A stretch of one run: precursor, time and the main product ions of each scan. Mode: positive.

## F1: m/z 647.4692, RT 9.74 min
645.421	2
647.470	100

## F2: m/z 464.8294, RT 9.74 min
133.084	86
144.078	100
155.101	74
177.110	74
188.102	55
221.139	64
377.216	67
419.229	52
437.237	75

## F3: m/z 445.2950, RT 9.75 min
133.086	10
333.187	5
442.792	7
443.300	7
445.294	100

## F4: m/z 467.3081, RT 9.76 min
467.309	100

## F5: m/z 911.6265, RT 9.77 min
909.588	5
911.626	100

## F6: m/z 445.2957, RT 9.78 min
333.190	8
442.789	10
443.333	10
445.294	100

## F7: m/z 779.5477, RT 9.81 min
184.073	1
777.530	1
779.549	100

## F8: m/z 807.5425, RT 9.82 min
283.262	4
284.266	3
736.520	2
807.543	100

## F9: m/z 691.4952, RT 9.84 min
133.085	1
144.076	1
166.089	1
177.113	1
210.113	1
221.135	1
289.159	2
311.296	1
689.483	1
691.495	100

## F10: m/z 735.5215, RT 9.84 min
733.495	1
735.523	100

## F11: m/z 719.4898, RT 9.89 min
184.073	1
283.259	2
284.265	1
716.454	1
717.472	1
719.490	100

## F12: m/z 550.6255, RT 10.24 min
177.112	6
298.346	5
550.626	100

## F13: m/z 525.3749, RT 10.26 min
211.094	8
283.262	4
523.357	26
525.375	100

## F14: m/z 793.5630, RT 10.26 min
791.543	1
793.564	100

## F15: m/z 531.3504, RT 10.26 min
529.408	100
531.346	12

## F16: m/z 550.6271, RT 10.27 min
283.256	3
298.342	5
550.625	100

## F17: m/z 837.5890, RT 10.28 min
835.575	31
837.591	100

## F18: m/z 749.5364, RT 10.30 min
747.516	1
749.537	100

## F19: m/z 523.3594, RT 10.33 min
481.248	10
521.349	6
523.358	100

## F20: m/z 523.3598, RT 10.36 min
481.249	10
523.359	100

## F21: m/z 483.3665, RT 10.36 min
125.095	12
380.385	14
481.348	100
483.362	24

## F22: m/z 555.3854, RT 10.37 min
552.634	9
555.384	100

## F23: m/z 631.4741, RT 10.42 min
161.093	4
213.112	4
311.163	4
628.448	4
629.451	7
631.475	100

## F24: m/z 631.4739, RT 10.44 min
227.127	6
483.363	5
628.447	6
629.432	6
631.474	100

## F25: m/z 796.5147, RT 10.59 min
133.085	8
144.077	10
166.091	6
177.111	6
188.103	5
333.189	4
377.208	4
793.563	4
794.540	4
796.516	100

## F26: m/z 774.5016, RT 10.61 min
133.084	6
144.076	7
166.090	7
177.113	9
188.102	3
221.137	5
397.330	5
421.242	3
772.539	3
774.502	100

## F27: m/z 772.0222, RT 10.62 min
133.084	77
144.077	73
166.090	55
177.111	100
188.105	39
221.137	37
377.214	45
397.328	32
421.241	24
772.021	32

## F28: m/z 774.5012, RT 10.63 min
133.085	4
144.075	4
177.111	10
184.071	3
188.102	4
377.205	4
774.500	100

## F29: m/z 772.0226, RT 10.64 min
133.086	100
144.073	87
166.088	66
177.113	83
188.105	95
210.114	64
353.303	42
499.364	40
772.028	44

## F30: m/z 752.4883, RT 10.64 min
133.087	3
144.077	8
166.089	3
177.112	4
188.103	3
221.137	2
333.188	3
377.216	3
750.517	2
752.486	100

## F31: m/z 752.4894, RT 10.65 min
133.086	3
144.077	4
166.089	4
177.112	4
188.101	4
221.138	2
283.263	2
421.243	2
750.531	2
752.490	100

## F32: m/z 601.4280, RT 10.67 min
135.045	10
161.061	4
161.095	7
189.055	34
190.059	7
321.149	10
322.156	6
598.437	5
599.444	8
601.427	100

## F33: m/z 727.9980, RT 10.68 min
133.086	100
134.087	22
144.077	68
166.090	43
177.113	51
188.102	45
221.139	36
333.192	29
377.216	39
421.244	23

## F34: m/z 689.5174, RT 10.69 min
177.111	3
184.074	3
686.454	6
686.948	3
687.464	8
687.496	4
689.517	100

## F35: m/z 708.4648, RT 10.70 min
133.086	5
144.076	4
166.089	3
177.111	4
188.102	3
221.137	2
377.212	2
463.246	1
705.517	2
708.463	100

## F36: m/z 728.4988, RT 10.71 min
133.087	63
144.075	31
166.090	51
177.111	61
210.113	25
221.136	30
311.293	100
312.299	53
421.238	31
728.503	44

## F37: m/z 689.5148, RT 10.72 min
686.449	60
686.950	57
687.453	41
687.959	16
689.515	100

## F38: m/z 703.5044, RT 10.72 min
133.086	10
144.078	7
166.089	8
177.112	7
184.074	4
188.100	5
210.116	4
221.138	4
701.443	4
703.496	100

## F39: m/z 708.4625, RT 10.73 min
133.084	6
144.075	4
166.090	3
177.111	4
210.114	2
221.140	3
704.497	5
705.499	9
706.508	3
708.462	100

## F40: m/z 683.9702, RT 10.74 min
133.086	100
144.076	70
166.089	69
177.112	94
188.102	48
221.136	42
311.293	65
377.213	47
680.442	49
681.441	40

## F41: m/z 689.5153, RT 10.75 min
686.450	100
686.951	94
687.452	51
687.953	20
689.515	35

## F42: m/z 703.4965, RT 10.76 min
133.086	2
144.075	1
177.111	1
184.072	2
311.293	3
312.298	2
313.298	2
664.438	1
701.459	2
703.496	100

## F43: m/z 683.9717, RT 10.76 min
133.086	56
144.076	68
166.089	52
177.112	100
210.115	24
221.139	36
311.292	69
377.211	35
421.242	35
680.441	33

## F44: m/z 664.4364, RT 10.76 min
133.086	2
144.077	3
166.089	3
177.111	3
188.102	1
311.292	4
421.235	2
661.474	9
662.478	4
664.437	100

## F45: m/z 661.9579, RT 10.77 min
133.086	7
144.076	5
166.089	5
177.113	5
188.103	4
221.138	3
333.189	3
421.240	2
659.469	100

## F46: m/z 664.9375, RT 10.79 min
133.085	5
144.077	4
166.090	3
177.111	3
188.102	2
311.293	5
377.212	2
661.474	4
662.478	3
664.938	100

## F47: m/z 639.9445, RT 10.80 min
133.085	83
144.076	77
166.089	64
177.111	100
188.103	49
311.294	67
333.188	26
375.199	26
377.214	52
421.240	27

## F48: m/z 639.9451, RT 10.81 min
133.087	100
144.076	69
166.089	65
177.112	66
188.103	39
215.127	27
311.293	27
333.188	25
377.215	59
421.237	46

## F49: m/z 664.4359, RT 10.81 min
133.086	5
144.073	4
177.109	3
311.293	14
333.184	4
377.213	5
661.477	11
662.480	5
664.436	100

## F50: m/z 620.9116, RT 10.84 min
133.084	3
144.076	3
177.110	4
188.103	2
377.215	4
421.239	3
441.355	5
442.359	2
618.451	2
620.912	100

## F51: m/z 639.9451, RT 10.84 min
133.086	100
144.076	56
166.087	39
177.112	77
188.101	35
215.127	72
311.294	37
333.189	33
377.214	36
421.238	32

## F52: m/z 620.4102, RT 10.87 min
133.085	5
144.077	5
177.112	4
188.104	4
441.352	12
442.356	4
485.377	5
617.461	3
618.463	3
620.411	100

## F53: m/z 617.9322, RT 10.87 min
133.086	36
144.076	18
166.089	12
177.111	16
188.101	17
265.169	8
419.219	9
441.355	18
613.342	9
615.443	100

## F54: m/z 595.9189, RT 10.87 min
133.085	100
144.076	54
166.088	41
177.111	49
188.104	36
215.127	23
333.189	22
377.215	41
421.236	21
569.309	19

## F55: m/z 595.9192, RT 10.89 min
133.085	100
144.075	95
166.088	69
177.111	64
188.104	30
210.114	29
215.127	32
221.138	33
377.213	42
421.242	29

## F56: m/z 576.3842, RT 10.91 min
133.086	5
144.076	3
166.090	2
177.111	3
221.137	1
333.188	2
377.215	2
421.245	1
569.313	3
576.384	100

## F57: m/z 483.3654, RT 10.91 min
483.365	100

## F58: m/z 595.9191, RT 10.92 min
133.085	85
144.076	79
177.111	100
221.137	46
377.209	56
421.240	43

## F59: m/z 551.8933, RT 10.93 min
133.086	100
144.077	56
166.090	29
177.111	75
221.139	45
298.346	51
333.188	27
377.214	37
421.239	33
525.291	35

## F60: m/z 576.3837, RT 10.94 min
133.086	4
166.091	2
177.112	4
188.100	3
333.188	3
377.214	4
421.241	3
569.320	3
574.364	3
576.383	100

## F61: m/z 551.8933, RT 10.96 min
133.087	97
144.077	100
166.090	48
177.112	78
188.103	43
298.345	60
333.184	40
377.214	34
421.242	32
525.286	28

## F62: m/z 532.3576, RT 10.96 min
115.962	2
133.086	3
144.076	4
166.087	3
177.111	6
215.126	3
221.141	2
377.216	4
525.293	3
532.357	100

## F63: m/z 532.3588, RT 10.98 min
133.086	6
144.076	2
166.090	3
177.112	4
377.213	2
421.245	2
525.288	2
529.400	2
530.408	1
532.358	100

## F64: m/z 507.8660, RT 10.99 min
133.087	100
134.089	30
144.077	72
166.089	56
177.112	71
221.139	35
333.187	30
419.220	30
481.262	30

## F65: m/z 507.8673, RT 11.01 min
133.086	93
144.077	62
166.089	44
175.093	18
177.112	100
188.101	31
221.136	27
333.186	29
377.216	22
481.264	45

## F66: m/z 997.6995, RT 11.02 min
993.738	3
997.699	100

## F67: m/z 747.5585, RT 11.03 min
184.073	6
395.220	9
747.556	100

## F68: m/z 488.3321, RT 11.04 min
133.086	2
144.075	2
177.113	4
215.130	3
377.214	4
393.206	2
437.233	4
481.261	6
485.383	2
488.332	100

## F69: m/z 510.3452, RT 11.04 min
133.085	7
144.075	7
177.112	4
377.211	6
481.261	6
510.345	100

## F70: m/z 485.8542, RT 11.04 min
133.087	80
144.076	68
166.089	42
177.113	99
215.128	44
333.189	46
377.211	55
421.245	43
481.264	100
483.362	89

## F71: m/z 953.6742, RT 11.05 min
177.114	1
395.228	1
949.720	1
951.670	1
953.673	100

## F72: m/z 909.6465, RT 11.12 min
907.629	5
909.649	100

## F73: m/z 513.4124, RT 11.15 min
510.561	4
513.411	100

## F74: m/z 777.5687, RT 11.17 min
775.548	2
777.569	100

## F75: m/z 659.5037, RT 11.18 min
656.479	11
659.505	100

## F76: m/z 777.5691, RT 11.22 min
775.554	5
777.569	100

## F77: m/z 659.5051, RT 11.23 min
657.448	5
659.504	100

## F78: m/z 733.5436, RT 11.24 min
731.521	1
733.543	100

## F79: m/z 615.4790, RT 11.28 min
255.232	6
283.263	7
284.268	4
613.461	4
613.558	4
615.479	100

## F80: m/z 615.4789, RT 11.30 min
255.230	12
256.235	3
283.260	9
613.430	6
615.479	100

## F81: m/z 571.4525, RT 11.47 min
383.332	5
571.453	100

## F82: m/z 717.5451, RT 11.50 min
171.101	8
227.131	5
262.252	11
263.250	7
397.224	8
717.547	100

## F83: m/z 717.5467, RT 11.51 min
262.254	8
263.256	8
717.546	100

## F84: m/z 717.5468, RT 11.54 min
715.505	7
717.547	100

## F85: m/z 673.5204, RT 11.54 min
671.482	6
673.522	100

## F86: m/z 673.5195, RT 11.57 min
671.482	6
673.522	100

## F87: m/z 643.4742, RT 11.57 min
309.278	5
313.280	6
640.441	6
641.455	26
643.475	100

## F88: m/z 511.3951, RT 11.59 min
509.374	5
511.394	100

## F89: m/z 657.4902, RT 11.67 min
339.289	20
340.291	9
603.533	16
604.537	4
655.454	10
655.944	9
657.489	100

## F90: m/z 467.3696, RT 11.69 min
187.058	5
467.370	100

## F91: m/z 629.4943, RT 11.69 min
283.260	4
626.460	6
627.470	6
629.495	100

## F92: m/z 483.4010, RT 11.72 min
480.550	23
481.553	22
483.402	100

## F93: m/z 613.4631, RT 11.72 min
611.428	12
611.921	10
613.466	100

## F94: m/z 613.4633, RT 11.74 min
611.427	13
611.922	7
613.463	100

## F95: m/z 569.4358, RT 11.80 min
227.197	8
383.329	40
384.339	8
567.400	10
567.898	5
569.437	100

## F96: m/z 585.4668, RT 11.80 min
582.399	4
582.905	10
585.468	100

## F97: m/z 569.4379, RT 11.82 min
227.200	2
383.327	7
566.617	4
567.406	5
569.439	100

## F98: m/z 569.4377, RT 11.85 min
383.333	4
567.402	7
567.893	8
569.438	100

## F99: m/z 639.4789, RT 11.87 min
637.492	8
639.480	100

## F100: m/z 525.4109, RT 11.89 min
457.323	3
523.592	6
525.410	100

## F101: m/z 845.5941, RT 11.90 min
227.198	15
228.203	5
842.633	4
845.595	100

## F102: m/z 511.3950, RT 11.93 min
511.395	100

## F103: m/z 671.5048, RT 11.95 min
227.200	2
669.462	4
669.519	7
669.966	4
671.505	100

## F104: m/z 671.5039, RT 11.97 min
669.472	6
669.522	7
671.505	100

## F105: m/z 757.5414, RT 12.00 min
227.199	4
228.203	4
757.542	100

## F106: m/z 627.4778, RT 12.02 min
228.204	2
625.457	2
625.500	2
627.479	100

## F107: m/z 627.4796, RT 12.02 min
227.197	2
625.505	3
627.480	100

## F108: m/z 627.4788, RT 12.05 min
627.480	100

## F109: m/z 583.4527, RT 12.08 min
255.230	2
283.259	2
326.304	13
580.496	3
581.432	4
583.453	100

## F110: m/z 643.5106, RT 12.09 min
255.232	7
283.262	34
284.264	8
311.293	5
640.584	7
641.487	9
643.511	100

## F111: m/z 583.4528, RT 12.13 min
298.269	3
326.302	3
580.495	3
581.443	2
583.453	100

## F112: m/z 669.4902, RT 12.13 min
283.262	5
311.296	9
666.565	4
669.489	100

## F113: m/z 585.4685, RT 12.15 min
326.304	2
583.453	29
585.470	100

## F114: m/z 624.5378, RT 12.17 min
623.484	100
624.489	48

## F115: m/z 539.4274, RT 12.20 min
471.336	5
539.428	100

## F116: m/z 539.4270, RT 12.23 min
538.592	10
539.426	100
539.592	5

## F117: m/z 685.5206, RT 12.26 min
199.170	4
682.559	7
683.526	9
685.520	100

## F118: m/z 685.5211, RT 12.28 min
227.198	5
682.545	5
683.553	7
685.520	100

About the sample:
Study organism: Homo sapiens
Mass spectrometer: maXis
Material: child mattress dust
Health: no asthma
Data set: Mattress Dust
